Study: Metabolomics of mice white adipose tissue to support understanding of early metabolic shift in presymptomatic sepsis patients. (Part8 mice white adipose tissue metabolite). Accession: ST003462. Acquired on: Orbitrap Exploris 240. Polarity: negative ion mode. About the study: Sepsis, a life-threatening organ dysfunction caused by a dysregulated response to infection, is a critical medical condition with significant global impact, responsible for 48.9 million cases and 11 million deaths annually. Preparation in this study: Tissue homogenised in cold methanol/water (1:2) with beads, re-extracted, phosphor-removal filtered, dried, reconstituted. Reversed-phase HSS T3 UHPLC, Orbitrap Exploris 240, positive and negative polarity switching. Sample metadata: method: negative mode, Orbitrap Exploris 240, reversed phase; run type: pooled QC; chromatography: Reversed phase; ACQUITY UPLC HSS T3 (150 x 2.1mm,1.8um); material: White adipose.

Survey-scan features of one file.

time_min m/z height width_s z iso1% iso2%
8.56 222.901 4.7e4 38 - - -
8.56 579.058 4.2e4 7 - - -
8.56 141.936 3.9e4 32 - - -
8.56 214.926 3.9e4 20 - - -
8.56 538.801 3.7e4 16 - - -
8.56 248.922 3.2e4 9 - - -
8.56 403.849 3.1e4 34 - - -
8.57 133.907 1.5e5 57 - - -
8.57 365.140 1.3e5 9 1 33 -
8.57 174.908 9.9e4 53 - - -
8.57 433.128 7.8e4 8 - - -
8.57 548.798 6.1e4 7 - - -
8.57 295.882 5.1e4 44 - - -
8.57 283.856 4.8e4 51 - - -
8.57 358.841 4.5e4 58 - - -
8.57 269.877 4.2e4 39 - - -
8.59 226.966 8.7e4 79 - - -
8.59 245.887 7.5e4 64 - - -
8.59 525.808 6.6e4 51 - - -
8.59 443.083 6.5e4 5 - - -
8.59 511.071 5.3e4 8 - - -
8.59 647.046 4.5e4 5 - - -
8.59 231.871 4.4e4 55 - - -
8.59 348.839 4.0e4 58 - - -
8.59 451.808 3.7e4 3 - - -
8.59 483.792 3.4e4 17 - - -
8.59 690.694 3.3e4 18 - - -
8.60 534.804 1.5e5 59 - - -
8.60 293.885 9.6e4 45 - - -
8.60 205.014 7.1e4 57 - - -
8.60 453.787 6.2e4 52 - - -
8.60 161.894 5.6e4 29 - - -
8.60 349.903 5.1e4 17 - - -
8.60 604.792 4.3e4 57 - - -
8.60 573.789 4.0e4 19 - - -
8.60 186.934 3.9e4 18 - - -
8.60 305.861 3.8e4 54 - - -
8.60 678.797 3.5e4 10 - - -
8.61 443.831 1.2e5 83 - - -
8.61 151.884 6.9e4 74 - - -
8.61 136.984 4.6e4 34 - - -
8.61 616.768 4.2e4 9 - - -
8.62 482.790 1.4e5 85 - - -
8.62 229.874 9.8e4 69 - - -
8.62 233.155 7.6e4 3 - - -
8.62 210.884 6.7e4 26 - - -
8.62 508.874 5.6e4 20 - - -
8.62 184.856 5.1e4 45 - - -
8.62 171.886 4.4e4 45 - - -
8.62 87.925 3.6e4 7 - - -
8.62 261.900 3.5e4 11 - - -
8.62 766.696 3.4e4 28 - - -
8.63 349.836 1.9e5 61 - - -
8.63 439.888 5.9e4 51 - - -
8.63 190.933 5.7e4 53 - - -
8.63 219.845 5.2e4 68 - - -
8.63 505.801 5.1e4 39 - - -
8.63 237.873 4.5e4 41 - - -
8.63 160.977 4.2e4 44 - - -
8.63 617.768 4.0e4 41 - - -
8.63 414.851 4.0e4 14 - - -
8.63 214.880 3.8e4 15 - - -
8.63 576.862 3.7e4 30 - - -
8.63 594.838 3.3e4 9 - - -
8.64 462.888 8.2e4 22 1 44 -
8.64 436.132 4.8e4 47 - - -
8.64 380.922 4.3e4 25 - - -
8.64 163.978 4.2e4 54 - - -
8.64 141.868 3.4e4 12 - - -
8.64 159.008 3.4e4 14 - - -
8.64 306.908 3.3e4 16 - - -
8.65 216.864 8.3e4 38 - - -
8.65 102.934 8.1e4 6 - - -
8.65 162.893 7.3e4 57 - - -
8.65 146.931 5.9e4 44 - - -
8.65 530.792 5.0e4 21 - - -
8.65 227.901 4.0e4 59 - - -
8.65 390.872 3.9e4 20 - - -
8.65 201.911 3.5e4 6 - - -
8.66 404.846 1.6e5 85 - - -
8.66 235.858 6.2e4 55 - - -
8.66 452.923 4.2e4 7 - - -
8.66 130.984 3.8e4 7 - - -
8.66 394.818 3.5e4 19 - - -
8.66 515.823 3.5e4 6 - - -
8.66 355.849 3.2e4 12 - - -
8.67 226.892 1.6e5 56 - - -
8.67 303.913 1.3e5 57 - - -
8.67 240.872 1.2e5 57 - - -
8.67 213.873 9.4e4 55 - - -
8.67 175.962 4.4e4 44 - - -
8.67 149.004 4.0e4 36 - - -
8.67 426.829 3.9e4 5 - - -
8.68 223.901 1.1e5 16 - - -
8.68 163.897 8.9e4 28 - - -
8.68 371.901 8.5e4 76 - - -
8.68 219.951 8.5e4 13 - - -
8.68 458.161 7.9e4 3 - - -
8.68 448.133 7.4e4 3 - - -
8.68 205.883 5.1e4 58 - - -
8.68 484.834 5.1e4 9 - - -
8.68 171.947 3.6e4 7 - - -
8.68 143.914 3.4e4 8 - - -
8.68 611.717 3.3e4 10 - - -
8.68 406.862 3.1e4 26 - - -
8.69 248.887 1.4e5 85 - - -
8.69 310.931 9.6e4 62 - - -
8.69 238.858 4.3e4 62 - - -
8.69 184.890 4.3e4 43 - - -
8.69 507.876 3.6e4 20 - - -
8.69 343.893 3.4e4 7 - - -
8.71 242.944 1.6e5 80 - - -
8.71 123.878 1.0e5 56 - - -
8.71 754.740 6.0e4 76 - - -
8.71 478.777 5.7e4 46 - - -
8.71 212.882 5.2e4 36 - - -
8.71 143.932 4.0e4 56 - - -
8.71 582.881 3.4e4 16 - - -
8.71 468.816 3.3e4 12 - - -
8.71 550.799 3.2e4 7 - - -
8.72 102.933 7.4e4 5 - - -
8.72 589.762 6.2e4 76 - - -
8.72 288.937 3.3e4 11 - - -
8.73 247.902 7.6e4 53 - - -
8.73 191.932 6.9e4 32 - - -
8.73 724.703 5.5e4 42 - - -
8.73 446.906 5.0e4 47 - - -
8.73 187.889 4.1e4 63 - - -
8.73 212.921 4.0e4 5 - - -
8.74 122.894 8.9e4 56 - - -
8.74 670.780 7.6e4 36 - - -
8.74 592.836 7.3e4 58 - - -
8.74 302.912 5.2e4 58 - - -
8.74 199.900 4.5e4 58 - - -
8.74 133.904 3.7e4 36 - - -
8.74 189.889 3.7e4 5 - - -
8.74 325.907 3.6e4 4 - - -
8.74 263.866 3.2e4 5 - - -
8.75 253.919 1.8e5 58 - - -
8.75 420.841 1.1e5 52 - - -
8.75 536.805 6.1e4 41 - - -
8.75 172.909 5.9e4 41 - - -
8.75 556.765 5.7e4 41 - - -
8.75 165.933 5.3e4 57 - - -
8.75 556.720 3.3e4 8 - - -
8.76 511.793 7.4e4 69 - - -
8.76 465.787 4.9e4 53 - - -
8.76 174.951 4.6e4 6 - - -
8.78 624.216 1.9e5 6 - - -
8.78 217.953 8.1e4 10 - - -
8.79 615.268 1.8e5 6 - - -
8.79 715.201 1.3e5 5 - - -
8.79 687.194 1.0e5 5 - - -
8.79 694.214 8.8e4 5 - - -
8.79 562.182 8.5e4 3 - - -
8.79 528.279 8.2e4 5 - - -
8.79 442.166 7.3e4 5 - - -
8.79 633.226 6.5e4 6 - - -
8.79 503.199 6.2e4 3 - - -
8.79 357.912 4.9e4 5 - - -
8.79 346.863 4.8e4 76 - - -
8.79 737.149 4.7e4 5 - - -
8.80 620.222 2.0e5 4 1 46 -
8.80 494.228 1.9e5 3 - - -
8.80 188.942 1.8e5 7 - - -
8.80 677.461 1.7e5 3 - - -
8.80 751.513 1.5e5 3 - - -
8.80 113.989 1.4e5 7 - - -
8.80 469.264 1.3e5 5 - - -
8.80 833.540 1.3e5 3 - - -
8.80 944.518 1.3e5 3 1 70 -
8.80 157.931 1.3e5 8 - - -
8.80 936.519 1.2e5 3 - - -
8.80 555.240 1.2e5 4 - - -
8.80 556.201 1.2e5 5 - - -
8.80 326.187 1.2e5 5 - - -
8.80 881.575 1.1e5 3 - - -
8.80 755.181 1.1e5 4 - - -
8.80 248.922 1.1e5 4 - - -
8.80 509.236 1.0e5 3 - - -
8.80 102.827 1.0e5 3 - - -
8.80 185.947 1.0e5 6 - - -
8.80 293.178 9.9e4 5 - - -
8.80 726.152 9.7e4 5 - - -
8.80 530.204 9.5e4 3 - - -
8.80 93.957 9.3e4 3 - - -
8.80 131.944 8.5e4 7 - - -
8.80 935.512 8.4e4 3 - - -
8.80 615.194 8.1e4 5 - - -
8.80 574.225 7.6e4 5 - - -
8.80 727.150 7.5e4 5 - - -
8.80 118.993 7.2e4 10 - - -
8.80 187.098 6.7e4 5 - - -
8.80 141.936 6.7e4 7 - - -
8.80 501.275 6.6e4 4 - - -
8.80 297.925 6.5e4 9 - - -
8.80 159.887 4.9e4 56 - - -
8.80 344.864 4.7e4 7 - - -
8.82 203.087 2.1e5 3 - - -
8.82 703.167 2.0e5 5 1 48 32
